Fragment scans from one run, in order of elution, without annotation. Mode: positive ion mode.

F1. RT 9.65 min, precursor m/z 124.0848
 m/z (Th)  Relative
-------------------
  82.9242         6
 124.0875       100

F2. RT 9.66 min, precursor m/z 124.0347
 m/z (Th)  Relative
-------------------
  90.9470        42
 113.9730        74
 115.9633       100

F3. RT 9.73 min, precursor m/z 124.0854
 m/z (Th)  Relative
-------------------
  84.9600         6
 115.9621        11
 116.9663         4
 124.0852       100

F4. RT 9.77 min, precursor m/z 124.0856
 m/z (Th)  Relative
-------------------
  83.0571        10
 115.9612        16
 124.0844       100

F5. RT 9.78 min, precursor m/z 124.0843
 m/z (Th)  Relative
-------------------
  82.0259         5
 124.0847       100

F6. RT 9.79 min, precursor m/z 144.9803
 m/z (Th)  Relative
-------------------
  84.9547         5
 121.9639       100
 123.9642         7
 124.0660         5
 131.9611        12
 144.9769        51

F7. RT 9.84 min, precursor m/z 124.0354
 m/z (Th)  Relative
-------------------
 122.9708         8
 123.0890        13
 123.9666        29
 124.0360        50
 124.0568         8
 124.0852       100

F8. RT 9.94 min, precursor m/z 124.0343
 m/z (Th)  Relative
-------------------
  82.9301        70
 100.9374        67
 109.0289        45
 124.0359       100

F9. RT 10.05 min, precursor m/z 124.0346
 m/z (Th)  Relative
-------------------
  98.9351        28
 116.9706        49
 124.0346       100

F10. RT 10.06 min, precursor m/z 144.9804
 m/z (Th)  Relative
-------------------
 104.0436        18
 121.9338        14
 121.9628       100
 122.9610        11
 123.9578        10
 131.9596        78
 132.1181         7
 144.9795        58

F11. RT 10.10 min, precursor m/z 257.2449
 m/z (Th)  Relative
-------------------
  87.0416        87
  89.0568        90
  97.0611        71
 111.0795        61
 111.1195        90
 163.1488        35
 171.9703       100
 213.1119        74

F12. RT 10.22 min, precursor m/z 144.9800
 m/z (Th)  Relative
-------------------
  85.0375         3
 117.9559         5
 121.9638       100
 123.9614         4
 131.9602        26
 144.9775        15

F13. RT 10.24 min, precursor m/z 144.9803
 m/z (Th)  Relative
-------------------
 103.9646         5
 121.9639       100
 122.0201         3
 122.9661         2
 123.9455         3
 123.9631         8
 123.9817         3
 131.9593        16
 144.9796        67

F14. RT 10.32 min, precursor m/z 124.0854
 m/z (Th)  Relative
-------------------
 110.9287         5
 124.0841       100

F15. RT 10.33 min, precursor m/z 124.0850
 m/z (Th)  Relative
-------------------
  84.9529         5
 124.0846       100

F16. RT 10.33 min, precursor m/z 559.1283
 m/z (Th)  Relative
-------------------
 113.0574         6
 123.0427         7
 228.0457         7
 267.1692         4
 351.8310         4
 361.0135         6
 373.1282         5
 374.1214         4
 401.8998         6
 499.8023         5
 513.9265         4
 515.4417         4
 557.4210         5
 559.1267       100

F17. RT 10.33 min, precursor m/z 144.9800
 m/z (Th)  Relative
-------------------
 121.9639       100
 122.9698         3
 126.9613         2
 131.9608        28
 144.9810        29

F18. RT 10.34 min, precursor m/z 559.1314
 m/z (Th)  Relative
-------------------
 159.0785         2
 223.0597         1
 227.0600         2
 239.2043         2
 299.0802         4
 301.0517         3
 356.0610         2
 371.1056         3
 373.0960         3
 498.3253         2
 507.2925         2
 514.0110         2
 555.2850         2
 559.1277       100

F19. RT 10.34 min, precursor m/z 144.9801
 m/z (Th)  Relative
-------------------
  85.0318         5
 121.9642       100
 123.9631        17
 131.9579        26
 139.0191         4
 144.9801        50

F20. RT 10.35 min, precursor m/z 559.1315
 m/z (Th)  Relative
-------------------
 224.0551         4
 244.9641         3
 256.8115         3
 297.9593         3
 325.1353         3
 359.1649         3
 371.1052         5
 373.1040        10
 426.9099         3
 506.6136         4
 506.9330         4
 544.3304         4
 557.2909         5
 559.1307       100

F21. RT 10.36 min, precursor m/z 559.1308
 m/z (Th)  Relative
-------------------
  93.0342         5
  97.0622         5
 177.0452         6
 235.1296         6
 285.0027         5
 331.9054         5
 372.0994         7
 449.0257         5
 477.3032         6
 499.2309         5
 533.0166         5
 549.2476         5
 556.5331         5
 559.1311       100

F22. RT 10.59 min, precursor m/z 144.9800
 m/z (Th)  Relative
-------------------
 112.0076         2
 121.9643       100
 123.9659         6
 131.9604        21
 144.9818        48

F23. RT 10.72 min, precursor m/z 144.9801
 m/z (Th)  Relative
-------------------
  84.9559         3
 103.9533         4
 117.9778         3
 121.9646       100
 123.9610         8
 131.9607        22
 144.9794        37

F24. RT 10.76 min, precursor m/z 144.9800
 m/z (Th)  Relative
-------------------
 104.0434         3
 121.9648       100
 123.9634         5
 131.9611        15
 133.9608         5
 144.9803        30

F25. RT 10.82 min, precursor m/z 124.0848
 m/z (Th)  Relative
-------------------
 115.9605        11
 124.0853       100

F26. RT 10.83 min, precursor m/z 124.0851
 m/z (Th)  Relative
-------------------
  84.9355         5
 115.9613         5
 124.0848       100

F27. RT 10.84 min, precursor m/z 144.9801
 m/z (Th)  Relative
-------------------
 104.0443         3
 117.9594         3
 121.9630       100
 123.9624        12
 131.9597        21
 144.9776        32

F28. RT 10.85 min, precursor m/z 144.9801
 m/z (Th)  Relative
-------------------
  85.0304         3
 104.0414         2
 121.9401         2
 121.9645       100
 122.9670         3
 131.9593        13
 133.9529         3
 144.9810        37

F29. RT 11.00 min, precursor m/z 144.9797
 m/z (Th)  Relative
-------------------
 104.0434         4
 121.9641       100
 122.9623         2
 123.9596         8
 131.9598        18
 144.9818        36

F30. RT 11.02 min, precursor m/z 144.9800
 m/z (Th)  Relative
-------------------
  85.0404         2
 121.9642       100
 122.9636         4
 123.9293         2
 123.9628         7
 131.9584        24
 132.9665         2
 144.9808        29

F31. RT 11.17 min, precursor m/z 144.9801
 m/z (Th)  Relative
-------------------
 103.9559         2
 121.9194         3
 121.9641       100
 123.9620         7
 131.9626        27
 133.9592         5
 144.9793        35

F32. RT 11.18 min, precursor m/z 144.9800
 m/z (Th)  Relative
-------------------
 103.9551         4
 121.9639       100
 123.9592         7
 131.9592        26
 133.9564         4
 144.9790        32

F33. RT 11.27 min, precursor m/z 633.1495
 m/z (Th)  Relative
-------------------
 150.0474         6
 162.9064         7
 169.0509         7
 191.1050         7
 207.0300         8
 266.9727         6
 285.0103         8
 343.0278         7
 355.0685         7
 357.0545         7
 373.1005         9
 575.7009         8
 615.9437         7
 633.1465       100

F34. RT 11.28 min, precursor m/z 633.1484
 m/z (Th)  Relative
-------------------
 149.0391         3
 190.9995         3
 225.0603         3
 266.2953         3
 287.0017         6
 300.0573         2
 371.1004         3
 372.0968         7
 373.0932         4
 397.8305         2
 475.4297         3
 535.4414         3
 593.5419         3
 633.1462       100

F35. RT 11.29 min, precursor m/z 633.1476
 m/z (Th)  Relative
-------------------
 148.9027         3
 223.0614         4
 223.1014         3
 225.0423         3
 371.0984         6
 373.0903         6
 374.0830         4
 374.1126         4
 404.7334         3
 447.1146         5
 501.8163         3
 503.0744         3
 505.3908         3
 633.1488       100

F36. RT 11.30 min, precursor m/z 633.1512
 m/z (Th)  Relative
-------------------
 137.1108         4
 225.0586         4
 227.1250         5
 238.1121         4
 241.0607         4
 301.0583         4
 371.1120         5
 448.1143         4
 481.0675         4
 490.3734         4
 567.3609         4
 621.7132         4
 630.8679         5
 633.1463       100

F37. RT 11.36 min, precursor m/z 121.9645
 m/z (Th)  Relative
-------------------
  80.9392         7
 101.0046        10
 121.9641       100

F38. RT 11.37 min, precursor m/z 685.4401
 m/z (Th)  Relative
-------------------
 201.0298        11
 229.8995         5
 311.1823         5
 384.7359         5
 388.9792         7
 405.0589         4
 491.7644         4
 561.1309         7
 569.8823         6
 683.4385         6
 685.4421       100

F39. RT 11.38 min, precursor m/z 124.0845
 m/z (Th)  Relative
-------------------
  83.0545         5
 107.0570         4
 124.0848       100

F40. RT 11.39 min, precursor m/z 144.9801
 m/z (Th)  Relative
-------------------
 103.9566         4
 104.0484         2
 121.9642       100
 131.9599        27
 133.9581         3
 144.9788        30

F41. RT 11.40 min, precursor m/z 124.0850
 m/z (Th)  Relative
-------------------
 107.0543         5
 115.9583         4
 121.9542         6
 124.0842       100

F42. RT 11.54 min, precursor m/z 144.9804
 m/z (Th)  Relative
-------------------
 103.0559         2
 104.0553         2
 121.9650       100
 123.9642         8
 131.9599        14
 144.9806        43

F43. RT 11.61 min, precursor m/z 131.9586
 m/z (Th)  Relative
-------------------
  97.0073        22
 108.0129        12
 121.9642       100
 131.9580        11

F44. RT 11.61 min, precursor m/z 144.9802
 m/z (Th)  Relative
-------------------
 121.9642       100
 123.9615         3
 131.9592        34
 133.9560         4
 144.9809        36

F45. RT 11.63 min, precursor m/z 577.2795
 m/z (Th)  Relative
-------------------
  83.0822        12
  90.9701        10
 173.0065        10
 300.9868        11
 386.1561        10
 406.2194        12
 419.2208        16
 420.2218        10
 461.1988        12
 462.1963        23
 503.2429        31
 549.3035        35
 550.2910        24
 577.2743       100

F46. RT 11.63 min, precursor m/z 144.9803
 m/z (Th)  Relative
-------------------
  85.0380         4
 104.0431         2
 121.9645       100
 123.9602         4
 131.9608        21
 133.9579         4
 143.0442         3
 144.9807        39

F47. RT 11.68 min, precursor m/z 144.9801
 m/z (Th)  Relative
-------------------
 121.9640       100
 123.9619         9
 131.9602        26
 133.9594         4
 144.9805        40

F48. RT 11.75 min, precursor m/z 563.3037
 m/z (Th)  Relative
-------------------
 252.0799         5
 279.0134         5
 405.2094         4
 420.2242         6
 435.2519         7
 447.2148         9
 447.2615         5
 507.2668         6
 518.0054         4
 535.3101        10
 536.2589         4
 536.3079         5
 549.3535         4
 563.3002       100

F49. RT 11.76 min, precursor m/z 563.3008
 m/z (Th)  Relative
-------------------
 243.8582         2
 368.9627         3
 405.2078         3
 419.2181         6
 433.2028         6
 435.2505         3
 447.2267        11
 448.2151         3
 462.2776         3
 508.2784         3
 535.2625         6
 535.2961         6
 560.3940         3
 563.3025       100

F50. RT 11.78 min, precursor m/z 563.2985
 m/z (Th)  Relative
-------------------
 185.9675         7
 223.9195         6
 302.8152         5
 335.8871         7
 387.9521         5
 419.2184         8
 434.2434        11
 437.2374         5
 445.2408         5
 447.2148         6
 489.2562         5
 507.2712         7
 561.4771         5
 563.3009       100

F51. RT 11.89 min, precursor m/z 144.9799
 m/z (Th)  Relative
-------------------
 121.9642       100
 122.9647         3
 123.9633        12
 131.9593        41
 144.9794        51

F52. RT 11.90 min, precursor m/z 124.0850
 m/z (Th)  Relative
-------------------
  83.0574         3
 124.0849       100

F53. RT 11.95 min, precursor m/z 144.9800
 m/z (Th)  Relative
-------------------
  80.9381         2
 121.9638       100
 123.9624         9
 131.9592        25
 144.9796        36

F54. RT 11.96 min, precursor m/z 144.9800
 m/z (Th)  Relative
-------------------
 103.9539         3
 121.9642       100
 123.9612         4
 131.9604        16
 133.9563         3
 144.9802        30

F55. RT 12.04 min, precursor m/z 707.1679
 m/z (Th)  Relative
-------------------
 189.0174         4
 195.0995         4
 225.0465         9
 239.8405         4
 283.0451         5
 299.0836         5
 301.0500         5
 321.0897         6
 356.0655         6
 359.0339         5
 372.1039         7
 425.8105         4
 431.0934         6
 707.1672       100

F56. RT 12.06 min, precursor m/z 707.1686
 m/z (Th)  Relative
-------------------
 210.0108         2
 225.0410         2
 226.0639         2
 249.9980         2
 285.0080         2
 299.0656         3
 371.1090         2
 373.0777         2
 373.1051         2
 431.0898         3
 446.0714         2
 446.7053         2
 619.9404         2
 707.1689       100

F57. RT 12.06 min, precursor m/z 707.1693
 m/z (Th)  Relative
-------------------
 283.0403         3
 297.8853         2
 355.0832         2
 356.0754         2
 372.0537         2
 373.1031         6
 462.7044         2
 488.9332         2
 538.9042         2
 703.5640         2
 705.0182         2
 705.2509         2
 705.4484         3
 707.1697       100

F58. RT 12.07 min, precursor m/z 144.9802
 m/z (Th)  Relative
-------------------
 121.9637       100
 123.9626         9
 131.9612        17
 133.9611         3
 138.9630         2
 144.9807        40

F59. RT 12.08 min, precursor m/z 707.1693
 m/z (Th)  Relative
-------------------
  96.9202         8
 133.0401         5
 139.0362         5
 209.0784         6
 224.0713         8
 251.1279         5
 267.9885         5
 298.0811         8
 355.0909         8
 373.1000        13
 433.0780         8
 506.1308         5
 536.9237         6
 707.1707       100

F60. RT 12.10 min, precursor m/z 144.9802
 m/z (Th)  Relative
-------------------
 121.9641       100
 123.9624         5
 131.9594        21
 144.9800        32

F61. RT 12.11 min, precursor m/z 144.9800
 m/z (Th)  Relative
-------------------
 121.9640       100
 123.9614         9
 131.9605        24
 133.9562         4
 144.9793        35

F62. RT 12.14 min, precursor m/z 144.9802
 m/z (Th)  Relative
-------------------
 121.9645       100
 123.9615         6
 131.9602        26
 144.9802        49

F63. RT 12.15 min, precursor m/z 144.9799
 m/z (Th)  Relative
-------------------
 121.9642       100
 122.9655         2
 123.9604         4
 131.9604        19
 144.9803        26

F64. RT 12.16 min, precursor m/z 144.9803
 m/z (Th)  Relative
-------------------
 121.9637       100
 123.9625         7
 131.9591        19
 133.9582         3
 144.9800        30

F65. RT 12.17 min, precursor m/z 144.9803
 m/z (Th)  Relative
-------------------
 103.9555         2
 121.9642       100
 122.9693         2
 123.9630         6
 131.9592        17
 133.9586         3
 144.9801        27

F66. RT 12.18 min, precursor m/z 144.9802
 m/z (Th)  Relative
-------------------
 121.9640       100
 123.9632         6
 131.9592        19
 144.9808        39

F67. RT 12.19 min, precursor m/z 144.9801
 m/z (Th)  Relative
-------------------
 121.9641       100
 122.9654         3
 123.9635         3
 131.9602        16
 144.9801        57

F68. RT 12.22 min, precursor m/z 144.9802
 m/z (Th)  Relative
-------------------
  85.0372         2
 121.9638       100
 123.9625         6
 131.9587        12
 133.9561         4
 144.9805        34

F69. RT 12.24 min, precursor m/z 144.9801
 m/z (Th)  Relative
-------------------
 121.9643       100
 123.9614         4
 131.9573        22
 144.9804        35

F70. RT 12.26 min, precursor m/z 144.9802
 m/z (Th)  Relative
-------------------
  85.0399         2
 103.9535         3
 121.9646       100
 122.9641         2
 123.9640         5
 131.9604        22
 144.9810        39

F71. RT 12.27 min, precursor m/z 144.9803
 m/z (Th)  Relative
-------------------
 121.9644       100
 123.9627         3
 131.9599        22
 144.9804        35

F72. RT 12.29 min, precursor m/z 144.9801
 m/z (Th)  Relative
-------------------
 121.9639       100
 123.9627        13
 131.9596        18
 144.9800        32

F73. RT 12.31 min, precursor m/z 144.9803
 m/z (Th)  Relative
-------------------
 121.9641       100
 122.9681         2
 123.9617         7
 131.9602        24
 144.9813        24

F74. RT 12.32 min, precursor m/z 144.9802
 m/z (Th)  Relative
-------------------
 121.9643       100
 123.9611         7
 131.9597        19
 144.9804        54

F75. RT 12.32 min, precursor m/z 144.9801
 m/z (Th)  Relative
-------------------
 121.9641       100
 123.9620         4
 131.9597        27
 144.9804        45

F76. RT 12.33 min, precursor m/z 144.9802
 m/z (Th)  Relative
-------------------
 121.9636       100
 122.9685         3
 123.9628         7
 131.9594        24
 144.9798        32

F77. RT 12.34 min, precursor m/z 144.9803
 m/z (Th)  Relative
-------------------
 121.9636       100
 123.9620        11
 131.9595        13
 132.9588         4
 133.9592         4
 144.9808        36

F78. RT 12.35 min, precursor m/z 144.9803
 m/z (Th)  Relative
-------------------
 121.9642       100
 122.9698         4
 123.9623         6
 131.9609        17
 144.9808        33

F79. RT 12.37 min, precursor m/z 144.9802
 m/z (Th)  Relative
-------------------
 121.9640       100
 123.9603         3
 131.9587        22
 144.9805        35

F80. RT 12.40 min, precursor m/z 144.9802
 m/z (Th)  Relative
-------------------
 103.9523         3
 121.9639       100
 123.9629         4
 131.9589        23
 144.9797        34

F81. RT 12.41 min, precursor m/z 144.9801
 m/z (Th)  Relative
-------------------
 103.9510         3
 121.9639       100
 122.9644         3
 123.9608         4
 131.9601        26
 133.9568         3
 144.9800        42

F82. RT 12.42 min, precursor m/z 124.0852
 m/z (Th)  Relative
-------------------
  82.0640         1
  83.0442         1
  83.0596         2
 106.0624         1
 124.0848       100

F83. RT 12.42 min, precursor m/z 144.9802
 m/z (Th)  Relative
-------------------
 103.9538         5
 121.9644       100
 122.9715         3
 123.9627        12
 131.9581        19
 133.9614         3
 144.9803        49

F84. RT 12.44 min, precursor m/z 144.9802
 m/z (Th)  Relative
-------------------
 121.9642       100
 123.9609         5
 131.9595        21
 133.9556         2
 144.9812        36

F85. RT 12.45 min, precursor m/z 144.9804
 m/z (Th)  Relative
-------------------
 121.9647       100
 123.9614         9
 131.9599        19
 133.9592         2
 144.9802        34

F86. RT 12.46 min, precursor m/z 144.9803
 m/z (Th)  Relative
-------------------
 121.9642       100
 122.9674         3
 123.9629         8
 131.9598        25
 133.9561         3
 144.9802        35

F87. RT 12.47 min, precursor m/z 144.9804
 m/z (Th)  Relative
-------------------
 121.9644       100
 123.9630         9
 131.9600        15
 144.9809        31

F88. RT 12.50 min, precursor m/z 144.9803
 m/z (Th)  Relative
-------------------
 121.9646       100
 123.9607         5
 131.9599        19
 144.9803        41

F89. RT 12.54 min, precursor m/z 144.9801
 m/z (Th)  Relative
-------------------
 121.9640       100
 123.9632         4
 131.9596        24
 144.9802        33

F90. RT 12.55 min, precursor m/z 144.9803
 m/z (Th)  Relative
-------------------
 121.9640       100
 122.9678         2
 123.9620         9
 131.9594        22
 144.9812        41

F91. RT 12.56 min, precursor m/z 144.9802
 m/z (Th)  Relative
-------------------
  85.0364         3
 121.9638       100
 123.9636         4
 131.9598        25
 144.9801        34

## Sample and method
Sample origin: Citrus sinensis
Instrument: maXis 4G
This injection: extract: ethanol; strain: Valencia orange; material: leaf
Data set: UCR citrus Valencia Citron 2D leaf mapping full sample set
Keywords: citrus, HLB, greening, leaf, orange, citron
